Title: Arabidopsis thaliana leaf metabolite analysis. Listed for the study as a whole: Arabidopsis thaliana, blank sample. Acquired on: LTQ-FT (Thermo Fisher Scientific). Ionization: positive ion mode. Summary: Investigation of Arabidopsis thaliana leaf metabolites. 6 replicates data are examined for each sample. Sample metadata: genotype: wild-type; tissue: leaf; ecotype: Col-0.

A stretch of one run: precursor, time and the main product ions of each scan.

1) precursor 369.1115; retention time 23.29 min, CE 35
249.1483 (1) 207.0447 (100) 174.1198 (1) 130.1687 (2)

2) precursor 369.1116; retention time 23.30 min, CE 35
249.0880 (1) 207.0753 (100) 174.1857 (1) 130.1593 (2)

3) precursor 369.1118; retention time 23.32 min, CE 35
249.0132 (1) 207.0611 (100) 174.1071 (1) 130.1014 (2)

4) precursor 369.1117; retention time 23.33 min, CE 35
249.1062 (1) 208.1683 (1) 207.1046 (100) 174.2099 (1) 130.1514 (2)

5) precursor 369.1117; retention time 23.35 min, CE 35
249.1198 (1) 207.0905 (100) 174.0764 (1)

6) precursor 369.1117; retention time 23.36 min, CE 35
249.1511 (1) 207.1761 (100) 174.0526 (1)

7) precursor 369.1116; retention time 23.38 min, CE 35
208.2063 (1) 207.1077 (100)

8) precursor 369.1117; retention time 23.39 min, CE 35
249.0817 (1) 207.1175 (100) 174.1136 (1) 130.1239 (2)

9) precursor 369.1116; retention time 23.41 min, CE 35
249.1024 (1) 207.0443 (100) 174.1092 (1)

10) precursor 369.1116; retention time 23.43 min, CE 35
249.0173 (1) 207.0386 (100) 174.1753 (1) 130.1598 (2)

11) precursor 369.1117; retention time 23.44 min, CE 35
207.0757 (100) 174.0723 (1)

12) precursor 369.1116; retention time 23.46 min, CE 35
207.0714 (100) 174.1289 (1)

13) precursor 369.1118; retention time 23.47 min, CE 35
207.0721 (100) 174.0912 (1)

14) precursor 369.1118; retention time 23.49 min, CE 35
207.0723 (100) 174.1034 (2) 130.1353 (2)

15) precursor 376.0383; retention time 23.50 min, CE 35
308.9193 (12) 307.9257 (100)

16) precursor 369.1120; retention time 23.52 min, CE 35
207.1069 (100) 174.1299 (1) 130.1650 (2)

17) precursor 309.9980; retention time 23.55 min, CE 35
283.0963 (10) 281.9859 (100) 280.9843 (14) 267.8881 (63) 266.8668 (7) 246.9771 (15) 246.0565 (66) 245.0490 (21) 244.0286 (36) 209.0867 (9) 208.1184 (6) 203.9561 (23) 201.9735 (13) 177.1375 (6)

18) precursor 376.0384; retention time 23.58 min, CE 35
309.0110 (12) 307.9102 (100)

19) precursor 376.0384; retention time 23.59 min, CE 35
309.0869 (11) 307.9663 (100)

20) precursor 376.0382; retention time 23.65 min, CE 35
309.0240 (11) 307.9605 (100)

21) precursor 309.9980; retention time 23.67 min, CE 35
283.0080 (11) 281.9713 (100) 281.0031 (15) 280.0046 (9) 267.9351 (57) 267.0411 (7) 247.1607 (15) 246.0538 (58) 245.0471 (20) 244.0221 (41) 209.1058 (9) 204.0700 (20) 201.9786 (10) 177.0524 (7)

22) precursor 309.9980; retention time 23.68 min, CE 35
282.9988 (13) 282.0197 (100) 281.0503 (12) 268.9876 (8) 267.9633 (67) 267.2507 (13) 247.0309 (18) 246.0345 (69) 245.0549 (25) 244.0485 (36) 210.0742 (7) 209.1351 (10) 204.0359 (21) 202.0982 (14)

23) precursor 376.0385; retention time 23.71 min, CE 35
308.9670 (11) 307.9749 (100) 214.2081 (1)

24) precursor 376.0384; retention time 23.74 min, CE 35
309.1004 (11) 307.9805 (100)

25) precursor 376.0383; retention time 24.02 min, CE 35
308.9699 (11) 307.9755 (100)

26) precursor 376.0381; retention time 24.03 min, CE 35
309.0178 (13) 307.9352 (100)

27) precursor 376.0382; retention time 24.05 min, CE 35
308.9465 (14) 307.9283 (100)

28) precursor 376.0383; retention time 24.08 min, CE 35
309.0292 (13) 307.9828 (100)

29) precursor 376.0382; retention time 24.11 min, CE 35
309.0881 (10) 307.9940 (100)

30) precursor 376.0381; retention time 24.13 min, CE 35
308.9278 (12) 307.9419 (100)

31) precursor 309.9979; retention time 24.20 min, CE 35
283.1586 (14) 282.0441 (100) 281.1722 (19) 280.0337 (7) 267.9484 (67) 266.9646 (8) 247.0418 (19) 246.0331 (64) 245.0271 (23) 244.0373 (38) 209.0684 (10) 208.1179 (7) 204.0835 (22) 202.0676 (16)

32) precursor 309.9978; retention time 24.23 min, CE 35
283.0840 (11) 282.0251 (100) 281.0703 (17) 280.0319 (10) 267.9256 (59) 267.1031 (9) 247.1546 (19) 246.0510 (63) 245.1837 (28) 244.0792 (40) 209.1298 (9) 208.0821 (7) 204.0739 (24) 202.0592 (14)

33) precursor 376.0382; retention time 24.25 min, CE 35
313.2613 (3) 309.0305 (11) 307.9349 (100)

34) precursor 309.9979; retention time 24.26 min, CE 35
283.0418 (12) 282.0043 (100) 281.0003 (13) 267.9409 (62) 267.0875 (11) 247.1118 (17) 246.1158 (63) 245.1622 (22) 244.0890 (38) 209.0633 (10) 208.0616 (7) 204.0877 (20) 202.0598 (15) 177.1120 (7)

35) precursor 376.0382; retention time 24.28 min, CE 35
313.1011 (1) 309.0188 (12) 307.8986 (100)

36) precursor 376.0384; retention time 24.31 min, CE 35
308.9322 (13) 307.9669 (100)

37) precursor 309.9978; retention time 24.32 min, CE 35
283.1675 (11) 282.0250 (100) 281.0197 (17) 279.8928 (9) 267.9950 (60) 267.0722 (13) 247.1310 (19) 246.0670 (65) 245.1180 (25) 244.0544 (39) 209.0833 (9) 208.1373 (7) 204.0427 (21) 202.0365 (17)

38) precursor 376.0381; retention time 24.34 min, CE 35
308.9048 (11) 307.9417 (100) 195.0510 (2)

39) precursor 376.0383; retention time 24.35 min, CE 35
309.0057 (11) 307.9536 (100) 195.1946 (1)

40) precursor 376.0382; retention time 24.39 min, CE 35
309.0886 (11) 307.9832 (100)

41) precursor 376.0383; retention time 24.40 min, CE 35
309.0044 (12) 307.9420 (100)

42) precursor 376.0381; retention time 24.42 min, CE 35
308.9439 (11) 307.9315 (100)

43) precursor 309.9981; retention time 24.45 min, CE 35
283.1078 (11) 281.9841 (100) 281.2086 (21) 269.0750 (7) 267.9261 (63) 267.1663 (10) 247.0479 (20) 246.0342 (67) 245.0446 (23) 244.0091 (38) 209.2515 (9) 204.0671 (22) 202.0193 (13) 177.0149 (8)

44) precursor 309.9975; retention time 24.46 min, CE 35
283.1307 (11) 281.9756 (100) 281.2269 (17) 280.1967 (10) 267.9200 (76) 266.9693 (9) 247.1874 (22) 246.0917 (71) 245.0986 (26) 244.0296 (44) 209.1207 (9) 203.9905 (25) 202.0119 (16) 177.1014 (9)

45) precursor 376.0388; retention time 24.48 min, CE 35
309.0778 (11) 307.9678 (100)

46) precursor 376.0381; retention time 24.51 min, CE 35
308.9243 (12) 307.9481 (100)

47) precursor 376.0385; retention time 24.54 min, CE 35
308.9587 (12) 307.9451 (100)

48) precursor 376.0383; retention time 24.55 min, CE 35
309.0256 (12) 307.9519 (100)

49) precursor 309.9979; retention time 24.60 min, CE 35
283.0557 (13) 282.1419 (100) 281.0583 (16) 267.9742 (62) 267.0480 (8) 247.0869 (16) 246.0495 (73) 245.0606 (22) 244.0121 (34) 210.1400 (6) 209.2451 (8) 204.0782 (20) 202.0486 (15) 177.1169 (7)

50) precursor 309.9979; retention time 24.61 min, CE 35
283.0030 (13) 281.9677 (100) 280.9591 (11) 267.9453 (55) 267.1192 (11) 247.1642 (16) 246.0771 (65) 245.1188 (22) 244.0700 (38) 209.0594 (8) 208.0691 (8) 204.0605 (24) 201.9963 (15) 177.1039 (7)

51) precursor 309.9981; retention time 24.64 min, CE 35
283.0984 (14) 282.0330 (100) 281.1406 (21) 268.9932 (7) 267.9480 (63) 267.0797 (14) 247.0941 (18) 246.0441 (68) 245.0555 (24) 244.0158 (34) 209.1095 (11) 204.0748 (22) 202.1221 (14) 177.0927 (8)

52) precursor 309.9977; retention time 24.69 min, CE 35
283.1216 (12) 282.0252 (100) 281.1819 (21) 268.9606 (8) 267.9568 (65) 266.9649 (7) 247.0921 (17) 246.0911 (73) 245.0546 (22) 244.0691 (41) 209.1827 (10) 204.0018 (22) 201.9958 (16) 177.0049 (7)

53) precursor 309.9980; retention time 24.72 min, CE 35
283.0291 (13) 282.0041 (100) 280.9793 (15) 279.9423 (12) 267.9492 (64) 267.0786 (10) 247.0343 (17) 246.0721 (71) 245.0794 (22) 244.0820 (46) 209.1279 (9) 208.1377 (9) 204.0997 (22) 202.0410 (17)

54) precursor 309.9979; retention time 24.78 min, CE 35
283.1382 (10) 282.0210 (100) 280.9546 (13) 280.0133 (9) 267.9489 (56) 267.1250 (9) 247.1690 (18) 246.0614 (80) 245.1540 (25) 244.0610 (41) 209.1105 (8) 204.1080 (19) 202.0797 (16) 177.1275 (8)

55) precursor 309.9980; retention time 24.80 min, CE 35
282.9504 (11) 282.0021 (100) 281.2291 (15) 280.0474 (7) 267.9341 (62) 267.1021 (9) 247.1424 (15) 246.0374 (63) 245.0224 (21) 244.0306 (36) 209.0754 (7) 203.9622 (21) 201.9725 (15) 177.0326 (7)

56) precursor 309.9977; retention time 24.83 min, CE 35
283.1237 (16) 281.9666 (100) 280.9617 (15) 269.0018 (6) 267.9213 (66) 267.1415 (8) 247.1709 (20) 246.0887 (69) 245.0993 (20) 244.0188 (36) 209.1589 (12) 204.0814 (26) 201.9946 (14) 177.0795 (7)

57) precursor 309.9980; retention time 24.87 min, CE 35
283.1021 (11) 281.9830 (100) 281.1475 (23) 267.9749 (68) 266.9417 (10) 247.1442 (18) 246.0298 (63) 244.9908 (25) 243.9818 (41) 209.1270 (12) 208.0816 (7) 203.9906 (25) 201.9926 (15) 177.0439 (7)

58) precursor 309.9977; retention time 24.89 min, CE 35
283.0926 (11) 281.9728 (100) 280.9714 (15) 279.9651 (6) 267.9046 (60) 266.9647 (9) 247.0548 (14) 246.0593 (61) 245.0895 (22) 244.0447 (39) 209.2229 (9) 203.9898 (19) 202.0067 (13) 177.1290 (7)

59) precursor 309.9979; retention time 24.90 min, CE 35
283.1034 (11) 281.9642 (100) 280.9870 (14) 267.9030 (60) 267.1743 (12) 247.1888 (15) 246.0451 (61) 245.0957 (20) 244.0568 (35) 209.2167 (8) 208.1913 (6) 204.0639 (22) 202.0096 (13) 177.0530 (6)

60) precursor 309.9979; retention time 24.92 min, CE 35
283.1194 (11) 282.0049 (100) 281.0389 (14) 280.0472 (7) 267.9457 (69) 247.2074 (20) 246.0757 (69) 245.0354 (25) 244.0336 (32) 209.1276 (12) 208.1426 (8) 204.0400 (21) 202.0939 (12) 177.0911 (8)

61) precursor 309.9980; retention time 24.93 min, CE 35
283.0502 (17) 282.0740 (100) 281.2888 (29) 279.9871 (8) 267.9504 (74) 266.9788 (10) 247.0447 (21) 246.0621 (72) 245.0612 (25) 244.0558 (43) 209.1679 (9) 204.0041 (26) 202.0242 (19) 177.1279 (8)

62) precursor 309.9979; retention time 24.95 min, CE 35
283.0923 (11) 281.9974 (100) 281.0811 (13) 267.9537 (57) 267.1022 (8) 262.0180 (9) 247.0404 (17) 246.0462 (58) 245.0447 (21) 244.0704 (36) 209.1360 (9) 208.1465 (7) 204.1123 (20) 202.0286 (14)

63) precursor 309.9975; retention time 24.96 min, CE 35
283.0890 (10) 281.9948 (100) 281.1509 (18) 279.9919 (12) 267.9363 (62) 263.2587 (10) 262.1317 (13) 247.1238 (16) 246.0312 (66) 245.0376 (24) 244.0400 (38) 209.2037 (8) 203.9726 (19) 202.0706 (13)

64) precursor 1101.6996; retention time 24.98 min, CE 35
1084.6434 (11) 1083.4989 (23) 1044.4180 (8) 1043.4113 (36) 892.3878 (16) 834.0061 (4) 666.2477 (26) 665.2454 (100) 648.2902 (6) 647.2168 (18) 607.2805 (7) 486.1750 (5) 485.2966 (11) 339.2118 (5)

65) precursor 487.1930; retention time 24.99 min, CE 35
469.7584 (3) 309.1516 (4) 308.0739 (100) 262.0932 (4)

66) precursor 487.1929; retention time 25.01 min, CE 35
469.8670 (3) 309.1798 (6) 308.0585 (100) 262.0984 (4)

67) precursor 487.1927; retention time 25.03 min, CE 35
469.9104 (3) 309.0907 (4) 308.0359 (100) 262.1603 (3)

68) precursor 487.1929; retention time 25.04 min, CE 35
469.6574 (4) 309.1832 (5) 308.0432 (100) 262.0287 (4)

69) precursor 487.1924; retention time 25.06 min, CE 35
469.7857 (4) 309.1614 (7) 308.0825 (100) 262.1300 (4)

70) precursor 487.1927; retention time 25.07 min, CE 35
469.8777 (4) 309.1020 (7) 308.0782 (100) 262.1939 (4)

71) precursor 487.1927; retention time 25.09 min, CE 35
469.7553 (4) 309.1865 (7) 308.0794 (100) 262.1669 (4)

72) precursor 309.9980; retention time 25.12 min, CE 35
283.0795 (14) 282.0283 (100) 281.0247 (16) 267.9406 (63) 267.0689 (12) 263.0759 (9) 262.0212 (9) 247.1430 (15) 246.0400 (66) 245.0645 (27) 244.0688 (44) 209.0569 (10) 204.0873 (25) 202.0447 (17)

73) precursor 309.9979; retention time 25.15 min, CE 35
283.1401 (12) 282.0553 (100) 281.1816 (19) 268.9870 (7) 267.9418 (69) 247.1838 (17) 246.0446 (66) 245.0487 (21) 244.0523 (46) 209.0699 (8) 208.0832 (8) 204.0133 (19) 202.1079 (14) 177.1467 (7)

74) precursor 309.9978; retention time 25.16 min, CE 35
283.1339 (11) 282.0181 (100) 281.0415 (14) 269.1014 (7) 267.9626 (66) 266.9426 (7) 247.0143 (19) 246.0247 (61) 245.0653 (32) 244.0645 (44) 209.0776 (10) 203.9929 (23) 202.1360 (12) 177.1329 (8)

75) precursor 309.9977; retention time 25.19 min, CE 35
282.9579 (14) 281.9976 (100) 281.0450 (15) 279.9272 (10) 267.9459 (62) 267.0394 (8) 247.1605 (15) 246.0992 (62) 245.1832 (26) 244.0163 (35) 209.1284 (11) 204.0926 (19) 202.0904 (14) 177.0609 (7)

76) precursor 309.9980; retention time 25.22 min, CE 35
283.0879 (10) 281.9685 (100) 281.0305 (16) 269.0403 (6) 267.9352 (57) 267.2095 (12) 247.1680 (15) 246.0034 (67) 245.0719 (21) 244.0498 (38) 209.1308 (8) 204.0617 (18) 202.1182 (13) 177.1020 (8)

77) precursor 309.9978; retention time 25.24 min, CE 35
282.9996 (13) 281.9834 (100) 281.1664 (19) 280.0093 (10) 267.9217 (62) 266.9778 (6) 247.0772 (15) 246.1013 (62) 245.1584 (24) 244.0210 (40) 209.1469 (9) 203.9576 (22) 202.0498 (14) 176.9919 (7)

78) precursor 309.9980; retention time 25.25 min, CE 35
282.9999 (13) 282.0182 (100) 281.1652 (19) 267.9818 (62) 267.0809 (8) 247.0632 (18) 246.0546 (56) 245.0654 (21) 244.0128 (39) 209.1416 (8) 204.0321 (19) 202.0213 (14) 177.0671 (7) 175.0817 (7)

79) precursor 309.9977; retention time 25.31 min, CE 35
283.0098 (13) 281.9792 (100) 280.9736 (14) 280.0045 (10) 267.9387 (59) 267.0887 (9) 247.0763 (17) 246.0917 (66) 245.0403 (23) 244.0347 (42) 209.0863 (9) 208.0635 (7) 203.9942 (19) 201.9805 (16)

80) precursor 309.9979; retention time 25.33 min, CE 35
283.0432 (10) 282.0317 (100) 281.1904 (18) 280.1393 (7) 267.9544 (60) 267.0820 (8) 247.1510 (14) 246.0376 (66) 245.0935 (16) 244.1019 (39) 209.1627 (10) 204.0663 (19) 201.9873 (12) 177.1522 (7)

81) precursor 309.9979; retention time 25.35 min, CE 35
283.0783 (12) 281.9597 (100) 281.0208 (16) 279.8946 (10) 269.0362 (7) 267.9465 (73) 267.0340 (7) 247.1578 (15) 245.9936 (59) 245.0184 (21) 243.9553 (38) 209.1125 (9) 203.9759 (22) 201.9803 (13)

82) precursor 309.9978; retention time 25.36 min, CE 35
282.9618 (11) 282.0269 (100) 281.0542 (10) 280.2625 (5) 268.0378 (54) 247.1381 (17) 246.0765 (51) 245.0865 (19) 244.0230 (35) 209.1377 (10) 208.1959 (7) 203.9752 (22) 202.0751 (11) 177.1479 (6)

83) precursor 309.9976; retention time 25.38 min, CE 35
283.1397 (11) 281.9910 (100) 280.9642 (14) 268.9296 (6) 267.9286 (61) 267.1197 (9) 247.1186 (16) 246.0522 (63) 245.1352 (21) 244.0674 (34) 209.1032 (10) 204.1246 (20) 202.0398 (13) 177.1379 (7)

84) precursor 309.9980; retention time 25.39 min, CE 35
283.0027 (17) 281.9988 (100) 281.2082 (27) 279.8176 (10) 267.9377 (75) 267.1177 (12) 247.1407 (16) 246.0496 (73) 245.0978 (28) 244.0723 (44) 209.1245 (9) 203.9969 (25) 202.1090 (19) 177.1416 (8)

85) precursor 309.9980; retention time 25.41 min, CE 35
282.9555 (12) 281.9584 (100) 280.8063 (13) 267.9230 (63) 266.9504 (8) 247.1770 (17) 246.0817 (65) 245.0536 (22) 244.0241 (33) 210.1678 (6) 209.1528 (10) 208.0985 (7) 204.0303 (22) 201.9895 (12)

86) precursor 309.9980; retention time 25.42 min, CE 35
283.0558 (12) 281.9365 (100) 280.9623 (11) 279.9688 (9) 267.8991 (61) 267.0008 (9) 247.0552 (16) 246.0603 (67) 245.0520 (23) 244.0525 (38) 209.1740 (8) 204.0777 (22) 202.0836 (13) 177.0709 (8)

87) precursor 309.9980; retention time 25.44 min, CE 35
283.1060 (11) 281.9812 (100) 280.9995 (14) 267.9328 (56) 266.9839 (7) 247.0536 (17) 246.0018 (56) 244.9707 (20) 243.9959 (37) 209.2291 (8) 208.0966 (8) 204.0474 (22) 202.0255 (10) 177.0354 (7)

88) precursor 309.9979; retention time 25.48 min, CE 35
283.1189 (10) 282.0256 (100) 281.1693 (16) 268.9781 (7) 267.8196 (64) 247.0434 (20) 246.0422 (61) 245.1838 (21) 244.0752 (32) 209.0920 (9) 204.0008 (23) 203.0001 (6) 202.0146 (14) 177.1082 (11)

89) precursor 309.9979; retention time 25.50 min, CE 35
283.0686 (11) 282.0470 (100) 281.1660 (19) 279.9322 (8) 267.9755 (60) 266.9706 (8) 247.0499 (19) 246.0243 (63) 245.0481 (19) 244.0109 (37) 209.1526 (8) 208.0838 (8) 204.0745 (24) 202.1162 (16)

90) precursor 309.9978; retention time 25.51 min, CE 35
283.0529 (12) 282.0107 (100) 281.1924 (21) 267.8693 (67) 266.8943 (6) 247.0606 (15) 246.0957 (69) 245.0560 (23) 244.0073 (35) 209.1389 (10) 208.1317 (8) 204.0562 (20) 202.0059 (14) 177.1631 (9)

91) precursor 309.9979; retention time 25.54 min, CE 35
283.0255 (13) 281.9709 (100) 280.9784 (11) 267.9532 (57) 267.0840 (10) 247.0910 (13) 246.0995 (52) 245.0740 (18) 244.0486 (28) 209.1246 (11) 208.2194 (6) 203.9911 (22) 201.9757 (13) 177.0743 (7)
